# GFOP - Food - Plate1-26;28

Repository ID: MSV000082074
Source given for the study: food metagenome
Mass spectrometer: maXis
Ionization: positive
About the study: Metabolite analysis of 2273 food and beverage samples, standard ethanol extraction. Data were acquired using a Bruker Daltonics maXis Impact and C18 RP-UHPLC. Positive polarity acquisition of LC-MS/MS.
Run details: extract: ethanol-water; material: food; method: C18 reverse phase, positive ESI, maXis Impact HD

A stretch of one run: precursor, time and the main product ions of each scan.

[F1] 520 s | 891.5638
S (>25%):
891.5640
W (<5%):
283.2646, 284.2693, 888.5567, 184.0735, 888.8931, 311.2945

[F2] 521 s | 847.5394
S (>25%):
847.5397
W (<5%):
283.2624, 311.2941, 184.0710, 284.2664, 573.4708, 574.4933, 788.4920, 661.6118

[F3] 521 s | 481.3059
S (>25%):
481.3053, 283.2586

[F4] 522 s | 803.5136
S (>25%):
803.5126
W (<5%):
184.0730, 619.4700, 311.2929, 146.9800, 283.2621, 743.4611, 744.4647, 620.4763, 597.4886, 766.9763, 284.2663, 185.0749

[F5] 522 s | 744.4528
S (>25%):
744.4548, 311.2942
M (5-25%):
600.5110, 312.2968, 741.4441, 599.5027
W (<5%):
133.0865, 601.5142, 89.0614, 177.1127, 700.9367, 603.5295, 184.0764

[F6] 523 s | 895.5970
S (>25%):
895.5961
W (<5%):
283.2627, 892.5670, 284.2681, 311.2937, 891.5579, 759.4825, 893.5744, 760.4901, 573.4924, 133.0879

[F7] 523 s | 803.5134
S (>25%):
184.0727, 803.5222, 283.2620, 146.9802, 743.4608
M (5-25%):
619.4638, 744.4617, 597.4866, 620.4650, 311.2907, 680.6508, 284.2643, 745.4674, 455.3387, 598.4984, 715.4672

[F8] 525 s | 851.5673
S (>25%):
851.5700
W (<5%):
283.0195, 573.4829, 283.2640, 455.3322, 284.2632, 311.2924, 848.5493, 184.0717, 847.5400, 133.0824, 456.3345, 849.5498, 312.2983, 421.2310

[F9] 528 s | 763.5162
S (>25%):
763.5172
M (5-25%):
184.0731
W (<5%):
311.2965, 760.4809, 283.2599, 623.5104

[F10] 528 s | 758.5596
S (>25%):
283.2601, 184.0724
M (5-25%):
284.2690, 758.5609, 311.2931, 133.0857, 185.0786

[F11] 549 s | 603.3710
S (>25%):
603.3702
M (5-25%):
311.2908
W (<5%):
312.2956

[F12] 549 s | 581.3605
S (>25%):
581.3572
M (5-25%):
311.2932
W (<5%):
312.2967, 133.0845

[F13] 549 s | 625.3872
S (>25%):
622.0280, 623.0305
M (5-25%):
540.0055, 477.9892
W (<5%):
558.0154, 393.9716, 415.9707, 475.9924, 541.0067, 413.9743

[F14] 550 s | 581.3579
S (>25%):
581.3569
M (5-25%):
311.2944
W (<5%):
312.2970, 109.1000

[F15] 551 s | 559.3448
S (>25%):
559.3445
M (5-25%):
311.2915
W (<5%):
312.2970

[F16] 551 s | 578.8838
S (>25%):
311.2904, 312.2979

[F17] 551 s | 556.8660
S (>25%):
311.2919
M (5-25%):
312.2924

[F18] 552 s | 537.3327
S (>25%):
537.3317
M (5-25%):
311.2928
W (<5%):
282.2793

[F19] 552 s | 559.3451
S (>25%):
559.3460, 311.2937
M (5-25%):
557.4030, 312.2972

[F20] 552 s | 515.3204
S (>25%):
515.3170, 311.2911
M (5-25%):
512.3674, 312.2937, 513.3632

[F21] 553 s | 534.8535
S (>25%):
311.2930, 312.2910, 282.2824

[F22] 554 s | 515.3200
S (>25%):
515.3176
M (5-25%):
311.2951, 512.3641
W (<5%):
513.3739, 312.2971

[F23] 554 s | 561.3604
S (>25%):
561.3611
M (5-25%):
282.2784, 310.3116, 311.2943, 559.3417, 312.2966, 299.3103
W (<5%):
327.3395

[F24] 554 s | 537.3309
S (>25%):
311.2965, 537.3253, 282.2781

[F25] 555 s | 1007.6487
S (>25%):
1007.6480, 311.2962
M (5-25%):
283.2561, 575.5067, 133.0846, 312.3048, 919.5958, 307.2762
W (<5%):
365.1062, 921.6158, 184.0726, 1005.9452

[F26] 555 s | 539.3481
S (>25%):
539.3490
M (5-25%):
311.2936, 282.2794

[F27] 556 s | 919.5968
S (>25%):
919.5961
W (<5%):
311.2930, 312.2968, 283.2650, 133.0864, 313.3028, 184.0714, 917.9292

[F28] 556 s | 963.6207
S (>25%):
963.6249, 311.2936, 283.2633
M (5-25%):
312.2981, 875.5747, 961.5934, 133.0870, 313.3007, 960.5864

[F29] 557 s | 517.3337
S (>25%):
517.3345
M (5-25%):
311.2950

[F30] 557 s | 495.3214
S (>25%):
495.3210, 311.2920
M (5-25%):
312.2988
